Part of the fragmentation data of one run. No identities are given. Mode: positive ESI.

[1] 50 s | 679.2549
121.0697	3
126.0432	3
164.0733	5
189.0720	24
191.0814	6
244.1306	4
247.1074	3
254.9852	4
277.1038	5
282.1394	3
295.1114	5
323.1058	67
324.1087	16
325.1090	4
340.1341	100
341.1376	18
342.1334	10
362.1162	3
514.1139	3
576.1183	3
588.6181	3
622.0408	6

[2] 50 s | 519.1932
134.0626	3
136.0792	3
143.0677	5
160.0500	3
163.0898	4
173.0513	4
174.0617	4
189.0721	43
190.0729	5
191.0833	9
229.0654	9
277.0983	3
295.0867	3
295.1120	8
305.0949	7
323.1065	100
323.3484	3
324.1047	11
325.1057	14
340.1345	77
341.1410	19
342.1299	9

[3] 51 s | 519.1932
107.0535	5
135.0466	2
160.0435	10
161.0490	2
163.0879	7
174.0625	2
189.0703	41
190.0737	2
191.0848	6
229.0650	7
257.0313	2
277.0992	3
295.1133	8
296.1091	3
305.0933	6
323.1078	100
324.1102	14
325.1091	11
340.0880	2
340.1339	74
341.1342	16
342.1385	3

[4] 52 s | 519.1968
107.0552	3
128.0562	4
144.0723	3
160.0484	3
163.0917	3
174.0586	3
189.0721	40
190.0530	3
190.0765	7
191.0862	5
201.0684	3
229.0635	16
295.1169	6
305.0995	4
323.1056	100
324.1128	8
325.1124	7
340.1339	65
341.1328	14
342.1259	5
361.0429	2
418.0855	3

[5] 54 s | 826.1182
115.0603	2
146.0579	3
188.0723	17
189.0735	3
205.0998	28
206.1024	3
331.9545	4
429.9897	3
455.9796	3
477.9912	3
540.0054	12
558.0251	4
621.7780	3
622.0275	100
623.0338	12
624.0150	3
644.0097	4
645.0140	3

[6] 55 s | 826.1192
146.0636	6
160.0528	2
188.0736	24
205.0984	27
206.1039	5
287.9486	3
331.9532	2
351.9649	2
393.9834	2
413.9744	2
415.9710	2
455.9858	2
475.9896	3
477.9782	4
540.0064	7
541.0096	2
558.0139	2
622.0280	100
623.0291	15
644.0134	7
646.0820	2

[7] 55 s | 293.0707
77.0440	11
85.1050	8
115.0258	9
129.0267	15
130.0918	8
132.8517	7
137.0773	10
138.0302	35
166.0471	10
180.0842	9
189.0542	7
193.0256	26
202.0410	100
202.1871	11
203.0521	9
211.0479	25
212.0332	12
217.1189	9
225.0897	8
231.0992	9
239.0221	9
257.0345	8

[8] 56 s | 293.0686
124.0334	7
129.0281	11
132.0803	11
138.0283	31
144.9863	8
147.0454	12
175.0121	13
183.0645	8
189.0492	15
191.0707	8
193.0175	13
193.0392	10
193.1310	7
202.0413	100
211.0289	10
211.0455	8
225.1259	8
243.0465	11
246.1014	7
251.1035	7
257.0292	8
273.1020	8

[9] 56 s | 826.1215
146.0654	4
188.0723	14
189.0765	4
205.0985	26
206.1026	4
269.9386	3
415.9698	3
475.9988	2
477.9988	5
540.0081	5
558.0204	2
621.8855	2
622.0294	100
623.0370	14
624.0288	4
644.0136	8

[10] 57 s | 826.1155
144.0882	2
146.0653	6
188.0735	24
189.0757	2
205.0988	32
206.1023	4
393.9677	4
413.9808	2
475.9777	2
540.0050	4
558.0072	2
621.9481	5
622.0276	100
623.0315	14
624.0369	3
644.0098	9

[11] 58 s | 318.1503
132.1064	9
154.1110	9
173.0726	35
173.1069	9
173.1346	11
183.0613	7
188.0678	8
202.0780	15
208.1602	7
208.9906	12
212.1121	13
213.1476	8
215.1369	8
229.1377	16
257.1312	100
258.1306	9
268.1128	8
274.1568	68
275.1625	10
300.1370	17
301.1868	7
318.1471	27

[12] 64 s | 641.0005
101.0766	37
211.0772	47
285.9975	46
288.9690	46
306.9334	58
343.1321	36
353.0407	71
363.4469	42
364.8808	46
378.0995	39
389.9606	31
394.9088	39
410.8714	69
417.7464	36
437.9698	41
485.1052	47
511.9966	51
538.0105	42
552.1330	37
566.5953	59
602.0103	100
638.3164	31

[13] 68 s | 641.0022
280.0482	41
280.9486	39
298.1014	48
307.9814	41
331.2103	41
392.0246	62
435.9688	41
440.0825	41
443.9157	39
477.9395	55
482.4980	45
483.9503	43
487.2514	41
496.3059	57
518.9762	45
540.9273	50
547.7484	100
548.3963	54
563.1414	62
582.0410	61
582.6684	45
602.0126	61

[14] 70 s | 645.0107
180.9740	33
225.0488	36
227.0268	40
314.0898	31
366.8740	39
411.0670	31
418.0110	34
430.8840	30
467.9333	42
501.6930	30
507.8813	34
533.0540	36
536.4865	45
536.6946	49
540.9735	37
548.2979	36
549.1414	31
556.8513	48
580.4511	52
581.5637	39
602.0155	100
641.7397	40

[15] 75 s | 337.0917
75.0300	53
94.0300	53
105.0354	45
126.0397	42
130.0669	42
170.0474	35
176.9441	38
201.0123	35
218.0767	42
233.0259	42
236.9550	47
255.0913	42
258.0291	40
263.1213	63
283.1609	40
288.9282	48
291.1171	37
314.2083	40
323.0442	47
323.1057	100
332.7231	40
335.2399	45

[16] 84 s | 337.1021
84.0837	5
121.1045	6
148.0765	4
171.0668	5
172.0992	6
177.1057	6
189.0674	9
197.0340	6
203.0966	7
206.1177	7
210.1165	7
219.0162	5
220.0626	6
221.0422	4
223.1313	4
227.0260	5
244.0685	5
246.9433	5
287.0691	5
317.0015	6
334.6545	7
337.1053	100

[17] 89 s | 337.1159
130.0624	100
131.0764	79
147.1179	45
188.0326	48
189.0710	52
194.0338	55
194.0704	74
210.0396	57
218.0207	50
222.0813	79
223.1772	62
237.1260	71
241.1427	45
256.0568	74
256.9893	69
265.0723	69
272.9540	57
297.1606	62
315.9694	45
324.8363	74
331.2130	88
335.2336	57

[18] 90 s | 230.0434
97.9833	4
109.0804	7
125.9921	5
127.0351	5
219.0173	5
223.2699	6
226.0323	5
230.0457	100

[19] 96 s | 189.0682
81.0373	1
87.0293	2
98.1043	1
106.9219	1
126.0676	1
126.9645	1
144.0467	1
144.1077	4
149.9720	2
153.0263	2
162.0609	5
167.0234	2
171.0573	24
172.0628	2
177.1682	3
183.0770	1
189.0686	100

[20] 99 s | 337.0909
96.9992	39
99.1002	36
112.9959	36
120.0875	32
130.0679	39
140.9673	33
145.0998	70
170.1691	39
187.1129	39
195.0644	33
215.0927	41
218.1455	47
224.1315	32
229.0678	35
256.1256	56
272.1056	36
273.0736	62
283.0237	33
306.9514	32
310.0256	32
322.1398	32
331.2275	100

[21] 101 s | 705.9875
298.8256	9
378.9942	9
417.3707	8
422.0552	8
441.0158	17
444.1400	7
457.8911	8
468.9595	8
477.9060	9
488.8931	14
497.2048	13
558.3544	9
596.8238	9
603.2256	9
613.8795	9
626.9541	9
634.9678	11
638.5394	11
643.8987	12
644.0120	100
645.0179	26
652.1909	8

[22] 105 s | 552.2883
127.0889	20
129.0954	8
130.0046	11
136.0414	9
150.0325	7
162.9964	10
169.1013	45
183.1178	6
212.0052	8
245.0036	6
299.1971	8
306.2468	9
329.0389	10
415.1723	10
459.1519	7
460.2701	7
471.5452	7
491.7629	7
515.4973	7
533.2735	11
550.2771	8
552.2869	100

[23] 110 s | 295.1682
86.1007	5
87.0540	4
113.0484	5
119.0525	5
121.0690	5
123.1150	4
132.1090	11
136.0266	5
136.0797	100
145.0502	4
150.0796	8
156.0772	6
202.0163	4
202.0431	5
202.9592	5
207.1227	7
235.1484	7
241.1499	5
249.1725	5
258.1841	5
266.1186	4
295.1671	20

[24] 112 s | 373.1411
86.0642	3
87.0296	4
131.9600	3
157.1424	3
185.9550	3
189.0027	4
211.0209	5
213.1241	4
230.1145	4
254.9326	4
257.0704	4
271.0757	4
285.6912	3
286.0785	3
298.9876	3
306.1049	3
322.0290	3
332.1165	3
337.6818	4
354.1266	5
361.2066	4
373.1427	100

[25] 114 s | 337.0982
84.0847	51
99.0332	49
109.0282	49
116.0624	59
120.0840	53
123.0467	47
127.1287	57
143.0689	64
165.0316	60
182.1178	47
189.1334	60
219.1243	53
224.0087	57
228.9709	64
233.8075	57
234.1264	100
271.1407	49
313.2105	60
315.7080	55
319.1999	74
333.9028	49
334.6620	47

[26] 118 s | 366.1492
86.1012	7
118.0586	6
129.1046	7
137.0594	6
160.0390	8
163.0596	8
163.0885	5
170.0580	6
187.1112	9
189.0715	49
191.0786	6
193.1025	5
204.9529	6
250.0295	6
275.1475	8
301.1479	6
323.1063	100
324.1166	15
326.1135	8
339.2180	12
360.0819	7
366.1478	38

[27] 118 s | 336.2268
103.0600	29
115.0867	12
119.0552	27
121.0879	17
128.0445	15
130.0693	26
141.0642	19
160.1734	12
164.0852	12
165.0710	13
171.1474	14
206.1210	51
207.1178	27
214.8590	12
220.0245	13
227.1021	12
258.0430	19
291.1617	13
319.1714	14
319.2031	51
320.2050	12
336.2241	100

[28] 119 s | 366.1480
114.0399	5
160.0475	11
163.0903	11
174.0625	8
187.1098	5
189.0718	81
190.0707	5
191.0880	11
193.0997	4
229.0611	9
275.0647	5
295.1106	6
305.0993	5
306.0918	5
323.1081	100
324.1099	15
330.1699	5
337.1453	5
339.2243	6
357.2283	5
358.1775	5
366.1479	63

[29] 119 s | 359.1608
100.0864	11
163.0769	12
196.1497	20
197.1273	14
212.1422	9
213.2662	14
214.1574	14
225.1220	11
243.1119	14
283.7079	9
302.1462	10
303.0176	10
303.1435	10
308.1005	9
318.0269	9
324.2102	11
331.1898	9
331.8862	9
341.1455	10
341.2176	13
357.1569	9
359.1572	100

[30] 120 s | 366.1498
119.0499	7
122.0620	10
126.0424	8
128.0566	11
133.0308	7
146.0594	6
160.0432	24
163.0898	8
174.0630	11
189.0719	69
190.0668	11
191.0800	9
229.0677	11
232.0978	7
262.0785	7
277.0998	8
296.1144	6
305.0869	6
323.1070	100
324.1061	24
325.1017	7
366.1475	88

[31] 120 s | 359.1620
95.0663	11
128.9965	8
130.8727	7
158.9998	7
176.9337	6
180.1245	7
183.1095	7
196.1516	11
212.1317	6
213.0278	7
215.1145	7
230.1214	5
238.0372	7
283.1341	9
287.0710	11
289.9640	7
303.6795	8
326.0972	6
336.1748	6
339.0934	6
343.1849	6
359.1596	100

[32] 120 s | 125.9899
84.9639	100
91.0594	7
97.0664	7
102.9731	12
109.0331	7
112.9712	7

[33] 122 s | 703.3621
157.1005	7
167.0833	11
170.0531	7
207.0425	7
212.1342	7
230.1158	8
313.8446	7
317.1474	8
369.9348	8
383.1255	8
385.0560	7
387.2216	21
388.2333	8
392.0585	8
473.0781	9
486.6552	7
554.2567	7
568.5243	7
614.1774	7
644.0114	74
645.0096	11
703.3650	100

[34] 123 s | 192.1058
84.0895	4
87.0481	4
108.9639	5
123.0475	7
125.1371	8
134.9595	5
135.0394	6
146.9836	5
149.0766	4
150.0953	15
156.9923	6
167.9809	9
170.9678	5
181.0019	4
186.9434	5
192.1052	100

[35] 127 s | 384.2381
86.1008	100
110.0779	21
119.0897	8
124.0823	11
152.9767	9
156.0868	9
157.1365	16
173.0945	19
173.1311	14
182.0843	12
185.1317	30
215.1433	13
244.1677	40
278.0145	9
314.1678	9
314.2075	8
325.0818	9
331.2138	13
341.2142	53
375.7186	9
382.1948	11
384.2375	59

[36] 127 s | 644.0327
151.0628	64
158.0777	69
183.9552	40
219.0158	48
253.9709	39
302.1116	52
308.9512	48
337.1437	39
377.0435	39
379.4515	49
383.0611	57
386.0889	52
428.1055	40
462.7865	49
478.6778	66
527.7034	40
581.5500	42
600.5736	42
607.1500	52
622.0247	46
641.0392	100
641.4493	48

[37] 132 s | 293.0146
87.0340	6
101.1090	8
113.0689	8
120.0834	5
133.0318	8
135.0335	5
137.0091	8
154.0992	7
156.0135	6
159.0156	6
160.0424	7
177.0828	10
191.0837	7
195.0958	6
201.1241	6
256.1775	7
257.9138	11
259.0508	14
259.1868	6
264.9348	6
274.1668	6
293.0181	100

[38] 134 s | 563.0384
173.1304	3
217.1151	3
270.1321	3
271.0383	8
272.0354	2
275.2975	3
276.0960	4
292.7764	2
293.0140	100
293.1411	3
294.0186	18
295.0100	11
295.1495	3
311.0287	5
327.9898	3
339.1482	3
353.1026	4
381.2130	3
407.1740	3
419.0191	3
480.9825	3
489.9189	3

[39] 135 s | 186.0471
98.0227	7
103.0601	14
105.0739	25
107.0339	7
115.0793	7
118.9472	7
119.9778	8
121.0279	62
122.0293	7
130.0320	100
130.1241	7
139.0382	9
142.0394	8
154.0511	8
155.0510	14
164.0554	22
173.0530	8
176.0333	6
177.0260	22
181.9563	7
182.0696	6
186.0462	15

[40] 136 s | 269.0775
92.0550	10
105.0722	9
107.0326	7
108.0474	18
110.0738	5
116.0338	11
121.0279	5
130.0325	25
139.0352	7
155.0460	7
156.0146	100
159.0620	5
164.0540	14
173.0579	7
173.1135	5
177.0206	5
177.0445	10
186.0466	32
195.0503	27
204.0575	14
223.0279	7
241.0382	15

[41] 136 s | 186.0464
98.0258	8
103.0269	7
105.0764	18
105.9384	6
107.0321	26
108.0372	9
116.0335	6
118.0393	9
121.0271	14
124.0831	6
130.0323	100
131.0524	6
139.0362	21
162.0879	6
163.0389	6
164.0484	8
167.0994	6
172.0426	10
176.0322	9
177.0248	14
181.9543	9
183.1098	7

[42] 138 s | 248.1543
86.1024	14
87.0310	15
112.1142	15
119.0528	15
120.0835	11
122.0643	11
155.1230	35
160.0486	18
180.0675	9
182.0784	8
195.0336	15
204.0903	8
206.0235	12
208.0678	9
212.0825	9
212.1807	11
225.0921	100
226.0612	22
226.0961	31
229.0746	9
229.2018	33
248.1520	100

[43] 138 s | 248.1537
86.0983	9
87.0321	7
91.0574	12
105.0371	8
112.1164	18
113.1108	7
119.0549	15
122.0625	14
129.1420	8
155.1220	53
160.0468	13
163.0466	7
209.0629	7
225.0935	100
226.0621	11
226.0973	23
227.1533	22
229.1673	10
229.2056	52
230.2125	8
240.1467	13
248.1517	63

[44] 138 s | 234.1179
87.0324	14
102.0961	19
104.1017	3
115.0221	7
115.0414	3
116.0286	3
116.0758	5
133.0255	3
145.0672	3
156.0352	2
161.0650	3
162.9455	2
165.0305	4
173.0673	3
175.0453	4
188.0801	14
189.0796	3
193.0942	3
196.0451	3
196.7894	4
212.1272	4
234.1174	100

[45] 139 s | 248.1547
84.0860	9
112.1159	17
113.0743	10
119.0535	10
120.0593	6
129.1443	9
155.1205	34
156.1279	6
160.0442	10
179.0855	9
181.0647	7
197.1300	6
210.0683	7
212.1721	6
218.1339	8
225.0938	100
226.0979	19
227.1508	13
229.2041	64
230.2065	10
239.1080	7
248.1539	78

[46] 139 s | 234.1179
84.9646	2
87.0310	4
98.0664	3
102.0526	4
102.0768	4
102.0951	20
104.0527	3
115.0260	5
116.0751	4
120.0868	3
127.0231	2
142.1226	2
156.1508	2
160.0924	3
175.9342	3
182.1618	2
188.0829	4
188.1021	3
190.0938	3
191.0745	2
209.1553	2
234.1175	100

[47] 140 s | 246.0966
84.0520	6
91.0590	12
97.1106	6
112.1155	15
113.0787	11
119.0546	11
129.1102	6
142.0522	6
146.0691	6
155.1209	48
161.0738	7
173.0747	10
199.0877	43
200.0944	19
201.0694	10
203.2352	8
212.1757	9
225.0930	100
226.0920	12
227.1506	19
229.2050	75
246.0988	31

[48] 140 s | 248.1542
107.0531	3
112.1162	9
113.0741	3
119.0529	6
120.0637	4
129.1426	4
131.0526	4
155.1212	12
181.0686	2
182.0775	2
203.2214	3
207.0817	3
210.0708	3
212.1783	6
225.0928	66
226.0962	14
227.1524	7
229.2032	30
230.2043	6
239.1066	3
240.1445	6
248.1544	100

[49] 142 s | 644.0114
181.0540	8
228.1269	8
230.0453	9
302.2720	11
306.9377	8
307.1231	8
375.0967	9
391.0496	8
394.0893	9
432.0062	12
485.3459	8
486.2145	8
537.0912	9
540.1235	8
547.7346	8
549.1077	9
563.5680	8
566.2686	10
602.0443	9
622.0325	8
641.1881	8
644.0148	100

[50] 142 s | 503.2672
129.1090	15
136.0818	39
157.0972	8
159.0453	8
174.0361	10
207.1171	31
208.1216	13
229.1586	19
233.1318	12
235.1103	12
302.2062	9
328.1841	9
330.1956	8
377.7100	12
386.2173	100
386.7047	9
401.1547	9
437.7235	10
446.1743	9
461.2738	9
484.1720	9
503.2650	12

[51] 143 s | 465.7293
84.0858	13
85.0897	10
95.8633	12
99.0593	15
132.0841	12
174.0600	12
174.2260	11
201.0658	11
215.1372	100
231.1299	13
263.1446	13
280.6909	11
281.1281	14
355.0337	11
365.8658	13
385.1403	15
399.1850	13
441.8026	11
459.2175	18
460.1316	12
463.2464	16
465.7344	55

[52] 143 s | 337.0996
84.0866	95
125.0683	100
140.0761	64
144.0940	64
159.0943	97
169.1352	69
170.0714	59
174.8146	67
176.0358	56
190.0768	62
198.1224	69
209.1150	62
229.1040	64
230.1222	69
246.9988	97
273.0492	64
284.1004	67
286.9143	64
289.0411	85
301.1326	74
315.0090	59
315.2161	69

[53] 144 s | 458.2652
86.0995	23
110.0722	9
136.0815	14
165.0573	10
206.1172	15
221.1346	11
222.1119	37
223.1203	10
240.0741	9
256.0631	10
276.2066	9
287.1677	10
292.2206	13
300.1236	10
308.1569	10
355.2218	9
362.7112	10
387.2021	9
426.4887	9
433.9839	9
441.2267	10
458.2603	100

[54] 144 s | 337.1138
84.0853	75
120.0855	52
132.1052	100
139.1313	43
142.0921	40
143.1229	40
160.0434	59
170.0624	70
174.1076	54
186.9711	41
203.0898	43
211.1062	46
225.1395	46
233.9367	41
241.0975	54
265.1024	49
272.1431	98
273.1087	48
279.0684	48
289.0499	65
301.0372	46
316.0515	46

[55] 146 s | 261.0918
83.0567	2
86.1015	2
132.0822	6
133.0830	2
158.0616	4
169.0794	2
170.0559	3
187.0852	7
188.0953	3
197.0726	9
198.1048	3
214.8596	2
215.0838	46
216.0825	6
217.0975	7
218.0959	3
221.0428	2
228.8592	3
237.1264	3
242.0817	3
243.0781	7
261.0880	100

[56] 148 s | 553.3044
120.0835	10
171.1184	10
222.0300	10
222.1613	12
260.0858	17
267.0634	10
285.0447	11
339.0136	12
356.1445	10
374.1779	10
399.7165	10
403.0892	10
438.3347	17
446.3892	10
461.1129	12
467.5729	11
489.1358	12
492.9074	11
507.7488	16
508.6650	15
536.1669	12
553.2993	100

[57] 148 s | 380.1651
77.0668	12
121.0685	10
129.1049	10
140.0693	10
147.0616	10
160.0493	11
166.0518	12
178.0273	10
188.0798	14
189.0697	68
190.0720	21
200.1144	11
229.0632	16
294.6965	10
295.1172	19
322.9921	10
323.1051	100
324.1157	28
331.2178	17
335.2295	10
351.1045	11
380.1609	94

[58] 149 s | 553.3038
129.1419	7
147.0901	7
171.1575	6
181.0541	8
271.1710	6
277.1357	7
305.1570	6
333.0216	8
333.1458	7
341.1457	6
352.2240	6
365.1971	7
366.1313	6
415.1772	6
437.2052	10
438.2084	6
452.0127	6
471.1103	7
535.2456	9
547.6111	6
551.2856	10
553.3002	100

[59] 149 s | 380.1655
107.0528	13
122.0645	24
130.0726	11
135.0742	12
170.0759	11
186.0957	15
189.0732	72
191.0839	38
219.0816	12
220.1841	12
229.0573	12
244.1376	12
261.0725	21
272.1711	12
317.9982	12
323.1066	98
324.1160	19
331.2206	16
337.1807	19
347.1236	13
378.1486	15
380.1685	100

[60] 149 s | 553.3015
100.0816	28
101.0755	6
131.0865	7
171.1552	9
226.1508	7
228.0437	8
239.0933	8
246.9675	7
299.0192	7
331.0039	8
352.0583	7
360.1521	6
379.0024	9
406.1314	8
431.8647	8
437.2108	16
442.9531	7
467.2553	7
468.7173	6
473.0594	7
541.2222	14
553.3076	100

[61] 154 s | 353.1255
107.0529	19
122.0642	26
133.0387	9
134.0643	8
146.0657	12
148.0773	9
160.0453	89
162.0578	15
179.0840	9
187.0597	10
189.0721	31
191.0889	8
243.0477	18
255.0449	10
277.1042	10
311.1042	12
323.1076	80
324.1138	23
339.0941	17
340.1277	12
349.0840	100
350.0821	13

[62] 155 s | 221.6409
85.0325	3
97.1071	3
103.0636	5
107.0539	100
108.0559	11
119.0621	5
121.0686	14
122.0700	4
139.1009	3
144.0849	3
148.0901	4
202.0841	3
203.9860	3
204.0400	3
206.1187	38
206.9950	4
207.0935	4
207.1250	9
207.1858	4
212.0431	4
218.0710	4
220.1163	4

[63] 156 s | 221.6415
99.0511	3
105.0774	3
107.0531	100
108.0560	7
121.0692	7
122.0683	4
123.0438	3
129.1060	3
134.0833	4
148.1179	9
160.1159	4
174.0922	7
175.0935	3
181.0569	3
198.0049	3
199.0693	7
199.9979	3
206.1196	48
208.0701	3
209.0817	4
213.1279	3
220.1015	5

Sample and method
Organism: Homo sapiens
Mass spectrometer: impact
Sample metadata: extract: ethanol-water (9:1); time: day 18; clinical group: healthy; method: C18 reverse phase, ESI positive, Maxis Impact HD; material: feces
Project: Malawi Legume Study
